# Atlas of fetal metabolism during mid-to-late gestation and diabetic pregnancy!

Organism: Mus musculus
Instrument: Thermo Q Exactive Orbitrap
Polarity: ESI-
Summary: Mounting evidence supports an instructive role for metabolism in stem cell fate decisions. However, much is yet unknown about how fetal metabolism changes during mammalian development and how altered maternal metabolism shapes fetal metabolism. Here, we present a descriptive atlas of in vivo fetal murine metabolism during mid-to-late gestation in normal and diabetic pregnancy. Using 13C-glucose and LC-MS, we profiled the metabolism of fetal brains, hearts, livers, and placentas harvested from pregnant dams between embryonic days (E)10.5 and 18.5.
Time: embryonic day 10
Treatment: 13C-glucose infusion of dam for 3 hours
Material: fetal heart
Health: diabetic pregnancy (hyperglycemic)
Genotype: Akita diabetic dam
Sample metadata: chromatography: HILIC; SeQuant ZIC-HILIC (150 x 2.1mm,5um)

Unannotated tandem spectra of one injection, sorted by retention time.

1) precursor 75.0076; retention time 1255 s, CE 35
strong (>30%): 75.008
medium (5-30%): 72.992
weak (<5%): 51.169 54.531 61.540

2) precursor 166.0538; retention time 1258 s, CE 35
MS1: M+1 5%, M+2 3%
strong (>30%): 79.956 166.054
weak (<5%): 80.964

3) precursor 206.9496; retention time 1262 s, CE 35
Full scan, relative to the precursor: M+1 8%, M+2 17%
strong (>30%): 74.993 140.965 188.939 206.951
medium (5-30%): 56.995 57.070 66.930 114.023 124.128 140.976 158.975 167.056

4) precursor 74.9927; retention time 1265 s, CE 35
strong (>30%): 74.993
medium (5-30%): 72.992
weak (<5%): 50.128 51.710 51.759 52.423 54.370 58.219 58.711 60.992 65.280 70.049 73.028

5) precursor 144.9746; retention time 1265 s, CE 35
strong (>30%): 56.995
medium (5-30%): 60.992 83.049 100.984 101.060
weak (<5%): 87.063 91.107 124.154

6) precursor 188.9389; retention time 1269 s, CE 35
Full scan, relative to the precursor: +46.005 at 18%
strong (>30%): 56.995 148.961 188.939
medium (5-30%): 59.984 114.964 162.959
weak (<5%): 54.945 74.993 139.937 174.942

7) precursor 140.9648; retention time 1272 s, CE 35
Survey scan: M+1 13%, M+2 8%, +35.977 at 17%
strong (>30%): 74.993

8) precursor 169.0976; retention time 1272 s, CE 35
strong (>30%): 169.098
medium (5-30%): 76.041 79.994 94.992 95.074 125.097 150.938

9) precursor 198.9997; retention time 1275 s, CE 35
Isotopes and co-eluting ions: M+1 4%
strong (>30%): 128.996
medium (5-30%): 58.993 68.995 146.987 154.959
weak (<5%): 78.958 90.970

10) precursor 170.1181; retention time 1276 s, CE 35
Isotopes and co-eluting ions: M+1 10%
strong (>30%): 142.123 170.118
medium (5-30%): 152.108 153.093

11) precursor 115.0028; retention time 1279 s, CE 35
strong (>30%): 71.013
medium (5-30%): 68.994 71.049 74.993 115.003
weak (<5%): 59.012 78.898

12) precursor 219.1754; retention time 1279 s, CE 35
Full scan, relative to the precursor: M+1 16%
strong (>30%): 219.175
weak (<5%): 78.958

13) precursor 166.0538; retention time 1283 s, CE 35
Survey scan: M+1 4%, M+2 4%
strong (>30%): 79.956 166.054
weak (<5%): 80.964

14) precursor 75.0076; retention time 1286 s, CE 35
strong (>30%): 75.008
weak (<5%): 51.463 63.310 65.946 72.992

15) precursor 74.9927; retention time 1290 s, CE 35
strong (>30%): 74.993
medium (5-30%): 72.992
weak (<5%): 50.531 54.974 55.297

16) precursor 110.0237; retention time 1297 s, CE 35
strong (>30%): 50.239 56.876 63.321 65.446 71.671 79.656

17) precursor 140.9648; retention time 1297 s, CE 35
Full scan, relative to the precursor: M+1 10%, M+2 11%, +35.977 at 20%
strong (>30%): 74.993
weak (<5%): 56.995 140.964

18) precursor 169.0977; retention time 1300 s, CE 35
strong (>30%): 169.098
medium (5-30%): 82.919 87.909 94.992 125.096

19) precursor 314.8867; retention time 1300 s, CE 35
strong (>30%): 296.875 314.886
medium (5-30%): 52.927 61.988 84.873 248.927 274.893 275.912 288.901 296.904

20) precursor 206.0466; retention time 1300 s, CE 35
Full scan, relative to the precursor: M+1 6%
strong (>30%): 166.054
medium (5-30%): 79.956

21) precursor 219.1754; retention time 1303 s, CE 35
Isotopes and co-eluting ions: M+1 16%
strong (>30%): 219.175
weak (<5%): 219.096 219.141 219.211 219.219 219.267

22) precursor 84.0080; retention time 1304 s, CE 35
strong (>30%): 52.672 54.411 57.962 61.165 62.646 66.105 68.755

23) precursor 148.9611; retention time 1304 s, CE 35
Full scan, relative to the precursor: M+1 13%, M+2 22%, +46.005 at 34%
strong (>30%): 74.993 148.961
medium (5-30%): 66.941 86.034

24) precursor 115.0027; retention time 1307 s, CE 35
strong (>30%): 71.013
medium (5-30%): 59.013 68.994 71.049 74.992 115.002
weak (<5%): 58.977 96.939 100.970

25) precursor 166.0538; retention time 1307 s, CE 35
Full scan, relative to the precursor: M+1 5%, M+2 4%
strong (>30%): 79.956 166.054
weak (<5%): 80.964

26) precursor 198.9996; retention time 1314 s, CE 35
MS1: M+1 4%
strong (>30%): 128.996
medium (5-30%): 58.993 68.995 146.987 154.959
weak (<5%): 90.971

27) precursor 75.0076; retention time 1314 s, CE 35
strong (>30%): 75.008
weak (<5%): 51.437 53.254 53.891 59.720 72.992

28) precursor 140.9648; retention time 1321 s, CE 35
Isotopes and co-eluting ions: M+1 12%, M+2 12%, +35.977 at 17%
strong (>30%): 74.993

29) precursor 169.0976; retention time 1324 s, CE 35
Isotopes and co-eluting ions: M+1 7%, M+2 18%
strong (>30%): 169.098
medium (5-30%): 71.013 94.992 150.937 153.070

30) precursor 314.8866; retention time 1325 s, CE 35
strong (>30%): 296.875 314.885
medium (5-30%): 56.942 96.028 170.032 170.047 237.160

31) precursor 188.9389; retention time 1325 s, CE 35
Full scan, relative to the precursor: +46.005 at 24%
strong (>30%): 56.995 148.961 188.939
medium (5-30%): 59.984 74.993 114.964
weak (<5%): 99.042

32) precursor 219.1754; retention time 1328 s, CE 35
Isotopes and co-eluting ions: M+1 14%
strong (>30%): 219.175
weak (<5%): 219.092 219.132 219.220 219.249 219.273

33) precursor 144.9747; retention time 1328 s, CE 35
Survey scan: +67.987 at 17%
strong (>30%): 56.995
medium (5-30%): 60.992 83.049 100.985
weak (<5%): 62.935 84.054 99.042 120.880

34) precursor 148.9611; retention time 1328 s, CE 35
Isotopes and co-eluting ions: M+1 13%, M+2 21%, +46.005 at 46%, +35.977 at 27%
strong (>30%): 74.993 148.961
medium (5-30%): 93.030 109.006 135.883

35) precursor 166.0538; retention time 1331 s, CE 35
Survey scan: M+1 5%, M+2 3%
strong (>30%): 79.956 166.054
weak (<5%): 80.964

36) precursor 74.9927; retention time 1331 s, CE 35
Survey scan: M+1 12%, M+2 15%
strong (>30%): 74.993
medium (5-30%): 72.992
weak (<5%): 57.012 58.028 73.320

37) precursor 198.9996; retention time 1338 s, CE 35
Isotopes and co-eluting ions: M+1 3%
strong (>30%): 128.996
medium (5-30%): 58.993 68.995 146.987 154.959
weak (<5%): 78.958 90.970

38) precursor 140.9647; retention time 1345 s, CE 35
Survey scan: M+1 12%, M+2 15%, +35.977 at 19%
strong (>30%): 74.993

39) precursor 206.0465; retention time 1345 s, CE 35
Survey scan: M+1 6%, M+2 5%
strong (>30%): 166.054
medium (5-30%): 79.956

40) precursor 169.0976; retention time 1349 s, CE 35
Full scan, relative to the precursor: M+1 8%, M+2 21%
strong (>30%): 169.098
medium (5-30%): 72.058 94.992 111.927 125.096 150.938

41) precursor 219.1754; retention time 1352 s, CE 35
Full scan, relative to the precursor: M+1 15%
strong (>30%): 219.175
weak (<5%): 200.902

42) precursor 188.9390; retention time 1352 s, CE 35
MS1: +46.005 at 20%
strong (>30%): 56.995 148.961 188.939
medium (5-30%): 59.984 74.992 114.964
weak (<5%): 58.906 115.093 129.840

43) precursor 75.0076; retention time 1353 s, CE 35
strong (>30%): 75.008
medium (5-30%): 72.992
weak (<5%): 51.789 54.184 66.128

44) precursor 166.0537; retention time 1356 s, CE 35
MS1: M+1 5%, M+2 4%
strong (>30%): 79.956 166.054
weak (<5%): 80.964

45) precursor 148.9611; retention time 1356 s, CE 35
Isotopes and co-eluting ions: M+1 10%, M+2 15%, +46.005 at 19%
strong (>30%): 74.993 148.961
medium (5-30%): 51.185 106.257 136.019 142.244 145.274
weak (<5%): 53.583

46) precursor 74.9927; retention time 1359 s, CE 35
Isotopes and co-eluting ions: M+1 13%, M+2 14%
strong (>30%): 74.993
medium (5-30%): 72.992
weak (<5%): 53.443 55.602 61.342 64.752 68.709

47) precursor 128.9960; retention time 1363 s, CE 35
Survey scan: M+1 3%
strong (>30%): 58.993 68.995 128.996
weak (<5%): 66.055 85.028

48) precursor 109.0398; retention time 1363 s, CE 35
strong (>30%): 51.056 71.390 72.975 77.236 78.504 102.859

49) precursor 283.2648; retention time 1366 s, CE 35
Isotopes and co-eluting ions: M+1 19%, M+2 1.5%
strong (>30%): 283.265
weak (<5%): 283.199 283.391

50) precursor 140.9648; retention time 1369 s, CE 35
strong (>30%): 74.993
medium (5-30%): 56.995
weak (<5%): 140.965

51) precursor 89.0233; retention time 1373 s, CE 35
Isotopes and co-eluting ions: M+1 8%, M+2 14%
strong (>30%): 89.023
medium (5-30%): 59.013 73.010
weak (<5%): 50.076

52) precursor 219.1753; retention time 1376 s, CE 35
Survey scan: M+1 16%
strong (>30%): 219.175
weak (<5%): 133.065

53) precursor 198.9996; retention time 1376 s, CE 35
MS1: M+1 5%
strong (>30%): 128.996
medium (5-30%): 58.993 68.995 146.987
weak (<5%): 154.958

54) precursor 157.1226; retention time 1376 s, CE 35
strong (>30%): 90.970 157.123
medium (5-30%): 74.993 113.060

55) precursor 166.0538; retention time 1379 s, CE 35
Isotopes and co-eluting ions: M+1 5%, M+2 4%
strong (>30%): 79.956 166.054
weak (<5%): 80.964

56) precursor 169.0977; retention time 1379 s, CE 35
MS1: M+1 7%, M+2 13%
strong (>30%): 169.098
medium (5-30%): 71.013 125.096
weak (<5%): 68.908 68.913 80.038

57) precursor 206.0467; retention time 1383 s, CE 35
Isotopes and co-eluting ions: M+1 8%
strong (>30%): 166.054
medium (5-30%): 79.956

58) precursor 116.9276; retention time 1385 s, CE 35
strong (>30%): 60.992 72.969 73.028 116.926
medium (5-30%): 71.050 74.993 99.925
weak (<5%): 59.013 114.010

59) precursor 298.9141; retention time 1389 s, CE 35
strong (>30%): 280.904
medium (5-30%): 214.914 232.926 298.912
weak (<5%): 106.004 147.027 215.915 259.107

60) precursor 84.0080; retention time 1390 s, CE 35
strong (>30%): 51.317 52.015 55.973 56.753 59.242 61.918 63.597 77.788
